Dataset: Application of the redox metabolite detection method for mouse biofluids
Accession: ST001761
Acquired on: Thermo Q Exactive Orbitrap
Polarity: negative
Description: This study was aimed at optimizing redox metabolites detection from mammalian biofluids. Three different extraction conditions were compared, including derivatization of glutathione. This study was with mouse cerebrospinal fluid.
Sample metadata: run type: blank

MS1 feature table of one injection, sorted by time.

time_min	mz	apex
20.79	174.954	1.3e4
20.79	126.093	1.2e4
20.79	148.962	1.2e4
20.79	139.040	1.2e4
20.82	183.139	1.5e4
20.82	138.056	1.3e4
20.84	410.825	1.3e4
20.86	282.903	1.2e4
20.87	130.051	2.2e4
20.87	249.171	2.1e4
20.87	173.118	1.8e4
20.87	280.905	1.5e4
20.87	316.883	1.3e4
20.87	225.150	1.3e4
20.87	153.031	1.2e4
20.87	135.082	1.1e4
20.89	120.046	1.8e4
20.89	172.917	1.5e4
20.89	346.877	1.3e4
20.92	306.897	2.3e4
20.92	234.933	1.4e4
20.92	136.017	1.2e4
20.94	299.888	2.0e4
20.94	221.118	1.5e4
20.94	163.040	1.4e4
